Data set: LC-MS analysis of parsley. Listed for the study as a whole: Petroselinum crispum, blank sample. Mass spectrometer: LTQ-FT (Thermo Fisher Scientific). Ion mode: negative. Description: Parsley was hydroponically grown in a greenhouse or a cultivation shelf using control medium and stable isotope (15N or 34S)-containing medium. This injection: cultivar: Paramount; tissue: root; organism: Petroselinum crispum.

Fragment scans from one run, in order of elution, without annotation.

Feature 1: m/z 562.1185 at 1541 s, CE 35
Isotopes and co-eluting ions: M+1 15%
intense	378.2225; 336.2161
moderate	305.0588; 207.0940
faint	451.2136; 408.1193; 225.0658

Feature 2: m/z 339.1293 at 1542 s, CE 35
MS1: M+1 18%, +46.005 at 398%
intense	207.0588
moderate	161.0618
faint	293.1813

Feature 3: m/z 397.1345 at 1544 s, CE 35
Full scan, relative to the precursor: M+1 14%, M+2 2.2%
intense	380.2138; 338.2567; 222.1807; 221.1140; 175.0023
moderate	379.2059; 362.2043; 352.1295; 337.3728; 336.2155; 298.2654; 279.0518; 176.0185; 161.1273; 157.9715; 156.8878; 113.9492; 112.9487
faint	354.1550; 322.1353; 280.0664; 141.0308

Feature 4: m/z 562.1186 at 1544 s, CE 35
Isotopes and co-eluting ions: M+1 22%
intense	378.2103; 336.1214
moderate	305.0883; 207.0132
faint	544.2946; 451.2495; 408.0828; 224.9911

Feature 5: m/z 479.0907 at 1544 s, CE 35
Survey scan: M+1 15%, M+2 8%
intense	461.1431; 435.1644; 413.2854; 401.1693; 369.2733; 357.2826
moderate	395.2002; 351.3038; 350.0693; 323.2697; 284.2147; 197.0312
faint	445.2007; 417.1071; 344.2335; 326.2596; 325.1989; 262.9820; 240.2070; 231.1185

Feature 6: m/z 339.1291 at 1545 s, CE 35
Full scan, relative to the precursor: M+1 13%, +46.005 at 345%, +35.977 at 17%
intense	207.0476
moderate	161.0247

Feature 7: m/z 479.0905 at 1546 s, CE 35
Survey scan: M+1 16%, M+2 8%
intense	461.0978; 435.2231; 413.1922; 401.2069; 369.2643
moderate	395.1612; 357.2229; 351.2245; 350.1102; 284.0738; 231.1097; 197.0795
faint	445.2168; 417.1539; 325.3156; 323.2065; 316.2249; 262.9551

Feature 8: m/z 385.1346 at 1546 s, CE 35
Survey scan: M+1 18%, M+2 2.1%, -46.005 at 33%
intense	339.1705

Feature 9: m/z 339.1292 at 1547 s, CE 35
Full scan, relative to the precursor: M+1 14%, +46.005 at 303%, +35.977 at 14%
intense	207.0608
moderate	161.0670

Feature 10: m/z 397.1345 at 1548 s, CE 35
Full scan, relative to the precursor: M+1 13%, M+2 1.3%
intense	380.2628; 379.2223; 353.9933; 351.9669; 338.1860; 222.1752; 221.0709; 174.8911
moderate	362.2342; 336.2592; 306.0303; 280.3407; 243.0665; 236.2212; 193.9145; 175.9693; 161.1083; 157.7985; 157.0208; 114.8389; 112.9536
faint	159.0704

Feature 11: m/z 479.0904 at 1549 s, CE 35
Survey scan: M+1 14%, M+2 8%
intense	461.0954; 435.1736; 413.2670; 401.1582; 369.1746; 357.2732
moderate	445.1133; 395.2935; 350.1429; 325.2324; 323.1909; 284.1348; 231.1148; 197.0915
faint	417.1737; 351.2107; 344.1768; 262.9903; 240.2063

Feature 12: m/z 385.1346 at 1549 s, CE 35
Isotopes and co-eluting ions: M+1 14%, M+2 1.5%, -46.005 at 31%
intense	339.1653

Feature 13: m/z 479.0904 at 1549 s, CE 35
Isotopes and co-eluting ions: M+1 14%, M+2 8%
intense	461.1549; 435.1617; 413.2043; 401.1526; 369.2134; 357.2422
moderate	445.2641; 436.1361; 414.2201; 402.2821; 395.2362; 370.2289; 351.2959; 350.0859; 284.1079; 262.9662; 231.0602; 197.1060
faint	417.1187; 358.2438; 325.2519; 323.1566

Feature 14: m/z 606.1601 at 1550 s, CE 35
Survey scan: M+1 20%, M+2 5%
intense	588.3265; 477.2972; 444.2576; 272.1909; 254.1411
moderate	587.6591; 333.0848; 210.1182; 179.0513
faint	478.4167; 317.6743; 305.9762

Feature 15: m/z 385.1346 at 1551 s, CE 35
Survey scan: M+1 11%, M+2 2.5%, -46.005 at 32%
intense	339.2099

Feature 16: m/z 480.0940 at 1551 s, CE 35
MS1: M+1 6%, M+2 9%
intense	461.1410; 436.1606; 435.1696; 413.2062; 401.2042; 369.2687
moderate	462.1940; 445.1506; 417.1656; 414.2108; 402.2211; 395.2361; 370.2121; 358.2631; 357.2595; 350.1198; 284.1966; 263.0162; 231.0688; 196.9987
faint	351.2864; 326.0836

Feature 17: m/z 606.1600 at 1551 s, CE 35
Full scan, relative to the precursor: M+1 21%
intense	588.2689; 477.2266; 444.2014; 272.0870; 254.1614
moderate	587.2833; 333.2158; 210.0570; 179.0334

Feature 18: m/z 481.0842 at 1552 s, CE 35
intense	462.1151; 437.2221; 436.1394; 414.1925; 413.2299; 402.2109; 370.2179; 369.2017
moderate	463.1933; 435.3112; 415.2045; 403.2675; 401.1854; 371.2608; 359.2881; 358.2346; 357.2484; 352.1533; 351.1030; 285.1963; 284.1257; 197.0384

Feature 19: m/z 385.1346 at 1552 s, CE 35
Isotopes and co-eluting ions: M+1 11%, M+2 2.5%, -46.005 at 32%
intense	340.1038

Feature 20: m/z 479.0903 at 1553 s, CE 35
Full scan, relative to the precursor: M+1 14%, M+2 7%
intense	461.1025; 435.1416; 413.2485; 401.1890; 369.2571; 357.2696
moderate	445.2389; 436.1408; 417.1410; 414.2239; 395.2749; 370.2790; 351.2853; 350.1178; 284.1407; 231.1211; 197.0360
faint	402.2515; 358.3793; 325.3579; 323.1905; 263.0071

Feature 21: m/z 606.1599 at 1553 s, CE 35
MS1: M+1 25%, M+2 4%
intense	588.2501; 477.1386; 444.2222; 272.1636; 254.0803
moderate	333.0717; 210.0112; 178.9986
faint	403.1233

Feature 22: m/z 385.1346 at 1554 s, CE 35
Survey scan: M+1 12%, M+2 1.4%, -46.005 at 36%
intense	340.1567

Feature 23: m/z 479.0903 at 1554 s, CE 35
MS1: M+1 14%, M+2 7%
intense	463.0860; 462.0644; 437.2126; 436.1650; 435.4683; 414.2069; 413.2516; 402.1295; 370.2135; 369.2107
moderate	415.1840; 403.1308; 401.1447; 396.2181; 371.2659; 359.2751; 358.2190; 352.1713; 351.1250; 285.2030; 284.1534; 197.0854

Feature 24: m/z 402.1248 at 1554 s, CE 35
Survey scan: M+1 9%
intense	384.3165; 383.2636; 368.1176; 358.1405; 324.3135; 323.2310; 272.9711
moderate	382.4399; 366.1246; 362.0383; 356.2265; 349.1039; 318.2908; 314.8342; 310.9485; 306.1955; 282.1245; 280.9527; 240.2169; 229.1136; 204.0256; 128.1212

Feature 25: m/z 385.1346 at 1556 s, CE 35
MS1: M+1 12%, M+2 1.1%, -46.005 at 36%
intense	340.2711
moderate	339.2884
faint	368.2717

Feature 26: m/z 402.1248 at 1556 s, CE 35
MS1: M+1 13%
intense	384.1232; 383.3861; 356.0507; 324.2999; 304.2541
moderate	368.1031; 356.8922; 330.1085; 329.0461; 323.1234; 310.1660; 298.1426; 286.1985; 280.8071; 280.1456; 273.2972; 253.9590; 240.1453; 237.2549; 204.1527; 197.1014; 127.9640

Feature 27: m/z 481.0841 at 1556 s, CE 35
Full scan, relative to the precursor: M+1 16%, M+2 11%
intense	462.0723; 437.1640; 436.1443; 414.2266; 413.2549; 402.1762; 370.2280; 369.2008
moderate	463.1978; 435.3300; 415.2785; 403.2406; 401.1560; 371.2115; 359.2327; 358.2371; 357.2627; 352.2690; 351.1680; 285.2135; 284.0873; 197.0612

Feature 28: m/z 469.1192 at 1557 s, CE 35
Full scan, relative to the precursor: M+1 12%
intense	422.8948; 341.2019; 340.2818; 339.2217
moderate	425.2184; 384.8388; 367.9821
faint	451.4037; 447.3459; 381.1828

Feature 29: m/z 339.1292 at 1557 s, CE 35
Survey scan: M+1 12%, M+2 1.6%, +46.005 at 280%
intense	208.0621; 207.0548
moderate	160.9139

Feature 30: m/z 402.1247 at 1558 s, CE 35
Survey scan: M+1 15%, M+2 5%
intense	384.3140; 383.3170; 371.1459; 367.8334; 357.8363; 356.1500; 281.3024; 259.2631; 168.9891
moderate	353.2001; 350.1279; 339.3524; 338.2136; 323.3124; 315.2377; 312.0824; 297.2061; 273.8010; 271.2012; 226.1211; 214.0872; 190.8528

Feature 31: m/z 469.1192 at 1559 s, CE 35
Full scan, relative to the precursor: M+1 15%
intense	423.2118; 384.9496; 340.2452; 339.2836
moderate	425.1783; 341.3347
faint	451.1526; 144.9173

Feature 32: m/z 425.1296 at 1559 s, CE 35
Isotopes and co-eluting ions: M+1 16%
intense	383.1621; 365.1844
moderate	321.1824; 157.0035
faint	407.2757; 339.1935; 207.0877

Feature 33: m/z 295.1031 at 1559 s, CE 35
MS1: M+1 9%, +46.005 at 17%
intense	143.0090; 133.0121; 118.9231; 112.9153; 100.8754; 88.9447
moderate	180.9935; 178.9426; 160.9904; 148.8859; 130.8465; 124.9998; 115.1238; 96.8594; 87.0357
faint	277.1659; 251.1816; 249.0974; 116.9103; 84.9834

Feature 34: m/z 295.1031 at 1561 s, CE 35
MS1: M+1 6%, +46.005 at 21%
intense	179.0629; 161.0096; 142.9727; 133.0026; 130.9807; 118.9693; 112.9873; 101.0223; 88.9723
moderate	251.0179; 148.8929; 124.8799; 86.9136
faint	249.0623; 181.1532

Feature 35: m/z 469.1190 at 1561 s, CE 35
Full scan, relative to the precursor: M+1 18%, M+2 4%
intense	425.3102; 422.9315; 341.0669; 340.1816; 339.1194
moderate	451.0940; 384.9284; 381.3674; 368.1103
faint	432.6846; 217.0029; 198.2417

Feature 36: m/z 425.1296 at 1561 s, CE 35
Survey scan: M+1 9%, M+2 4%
intense	383.1823; 365.2413
moderate	321.2299
faint	407.2971; 156.9904

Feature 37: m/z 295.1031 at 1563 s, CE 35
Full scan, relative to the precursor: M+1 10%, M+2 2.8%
intense	179.1225; 143.0604; 133.0343; 130.9205; 118.9482; 112.9599; 100.9070; 88.8879
moderate	249.0351; 161.0056; 148.9452; 125.0126; 86.9972

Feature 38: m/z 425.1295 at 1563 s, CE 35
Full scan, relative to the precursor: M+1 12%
intense	383.2659; 365.2144
moderate	321.1290; 156.9520
faint	407.2527

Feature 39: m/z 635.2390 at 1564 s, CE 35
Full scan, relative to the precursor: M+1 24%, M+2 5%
intense	589.1470; 537.2787; 295.1935
moderate	591.4199; 543.3095; 536.0903; 459.4644
faint	541.0467

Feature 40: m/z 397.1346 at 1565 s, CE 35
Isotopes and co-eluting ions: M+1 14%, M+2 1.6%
intense	380.2197; 379.1861; 338.1405; 337.1675; 336.0633; 335.1373; 236.0938; 222.1230; 221.0861; 174.9924; 160.8222; 157.0038; 112.9527
moderate	362.3501; 352.1106; 279.2242; 218.1755; 192.0141; 176.0288; 162.1126; 128.8965; 113.8932

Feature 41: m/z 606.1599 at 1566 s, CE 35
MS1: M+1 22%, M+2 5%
intense	589.3077; 588.2104; 477.2897; 444.2386; 272.0995; 254.1475
moderate	478.2319; 445.2538; 334.1797; 333.2060; 273.1240; 255.1581; 210.0978; 178.9894
faint	563.2847; 561.0692

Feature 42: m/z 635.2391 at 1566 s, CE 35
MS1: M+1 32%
intense	589.1577; 537.3143; 295.0307
moderate	617.3066; 555.3065; 459.4675

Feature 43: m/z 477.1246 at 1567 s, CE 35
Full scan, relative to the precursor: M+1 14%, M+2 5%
intense	459.2065; 417.2265; 337.1796; 319.1535; 277.0042; 217.0767
moderate	441.1794; 433.3008; 427.3268; 415.0119; 397.1873; 360.9952; 301.0441; 287.2040; 275.2391; 193.1180; 174.9063; 161.0036; 158.9729; 156.9273; 143.0567
faint	138.9469

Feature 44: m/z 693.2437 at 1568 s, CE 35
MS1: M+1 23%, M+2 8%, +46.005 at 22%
intense	397.2874
moderate	661.7783; 649.4969; 604.9123
faint	379.1352; 329.2753

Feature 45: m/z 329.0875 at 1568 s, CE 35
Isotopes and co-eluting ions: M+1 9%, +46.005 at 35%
intense	161.0294; 123.0017
moderate	285.0404; 283.0287; 242.1662; 207.1159; 167.0346; 158.9402; 143.0283; 113.0416; 100.9277
faint	237.0101; 209.1929; 122.0040

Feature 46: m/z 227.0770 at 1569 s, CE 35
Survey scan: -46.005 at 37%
intense	181.0232
moderate	210.9808

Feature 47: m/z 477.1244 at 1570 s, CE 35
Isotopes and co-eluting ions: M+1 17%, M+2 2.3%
intense	459.1388; 417.1677; 337.0807; 319.1387; 301.1952; 277.1429
moderate	445.2420; 441.3045; 431.1082; 427.2268; 415.3876; 343.0706; 287.0602; 217.0801; 201.0591; 175.0967; 160.9649; 156.9702; 138.9581
faint	385.2176; 269.1354; 193.0450

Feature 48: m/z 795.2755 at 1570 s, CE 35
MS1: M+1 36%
intense	397.2032

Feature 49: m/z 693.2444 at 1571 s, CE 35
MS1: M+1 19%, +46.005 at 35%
intense	397.1940
moderate	647.1895; 613.4239; 530.6694; 484.7774; 391.3507
faint	632.8214; 597.2186; 579.2098; 561.3561; 482.4578; 316.9791; 295.3589; 254.0318

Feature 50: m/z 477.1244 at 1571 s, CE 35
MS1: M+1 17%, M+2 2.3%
intense	459.1569; 337.1424; 319.1131; 301.1237; 277.0998; 217.0548; 174.9536; 157.0457
moderate	460.2298; 445.1375; 441.1711; 427.1982; 417.1337; 415.1491; 338.1349; 287.1656; 278.1004; 258.9449; 180.9232; 160.9866; 139.0450
faint	142.9785

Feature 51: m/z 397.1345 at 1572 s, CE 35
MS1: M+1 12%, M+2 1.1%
intense	379.2460; 337.1909; 335.2097; 221.1572; 175.0070; 157.0334; 112.9981
moderate	361.2238; 279.1199; 161.0464
faint	317.3358; 261.1207; 159.1051

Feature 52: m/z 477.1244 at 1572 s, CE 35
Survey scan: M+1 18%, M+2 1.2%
intense	459.2961; 337.2336; 287.2102; 277.0455; 216.9671
moderate	445.1120; 427.1631; 417.2192; 415.4044; 319.1938; 301.1134; 283.1305; 258.9058; 201.0432; 194.9547; 174.9809; 160.9443; 157.0157; 143.0011; 139.0910
faint	218.9628; 199.0950

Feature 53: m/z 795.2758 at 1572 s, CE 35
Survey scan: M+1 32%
intense	397.2072

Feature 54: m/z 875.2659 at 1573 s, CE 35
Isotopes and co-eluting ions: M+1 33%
intense	477.2631
faint	337.2389

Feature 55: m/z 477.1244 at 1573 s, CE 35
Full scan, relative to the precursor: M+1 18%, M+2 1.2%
intense	459.1766; 417.1200; 337.1506; 319.1556; 301.0508; 277.1500; 217.0834
moderate	460.2520; 445.1473; 427.1450; 415.2332; 338.2054; 287.1751; 278.2114; 259.0196; 201.0867; 174.9362; 161.0376; 157.0058; 142.9481; 138.9352
faint	275.1383

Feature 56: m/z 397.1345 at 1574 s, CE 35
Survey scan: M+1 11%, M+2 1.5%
intense	379.2722; 337.2026; 335.3372; 221.0298; 175.0074; 160.9229; 112.9396
moderate	361.1418; 291.2455; 279.2726; 261.1102; 179.1277; 158.8997; 156.9840; 131.0911; 128.9088
faint	203.1917; 201.0405; 145.0328; 119.0501; 114.9811

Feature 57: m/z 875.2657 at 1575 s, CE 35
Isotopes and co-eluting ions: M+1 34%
intense	477.2330
moderate	397.2631
faint	828.9228; 539.2982

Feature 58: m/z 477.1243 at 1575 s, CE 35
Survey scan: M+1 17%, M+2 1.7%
intense	459.1637; 337.1078; 319.2307; 301.0277; 277.0218; 216.9937
moderate	460.2210; 445.2862; 427.1872; 417.1718; 338.2440; 287.1487; 278.1307; 258.9849; 201.1235; 193.0392; 181.0544; 175.0306; 160.9396; 157.0082; 142.8688; 139.0052

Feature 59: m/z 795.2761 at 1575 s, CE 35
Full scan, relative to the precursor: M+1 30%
intense	398.2026; 397.2970
moderate	777.7675; 709.0264; 477.3085
faint	773.7617; 751.6631; 734.2867; 697.9577; 495.0037

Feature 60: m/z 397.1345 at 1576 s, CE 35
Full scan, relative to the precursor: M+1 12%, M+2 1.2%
intense	379.2679; 337.1740; 335.1992; 221.1316; 174.9121; 156.9951
moderate	361.2068; 278.9863; 261.1271; 161.0060; 112.9270
faint	317.1360; 200.9780; 144.9453; 129.1174
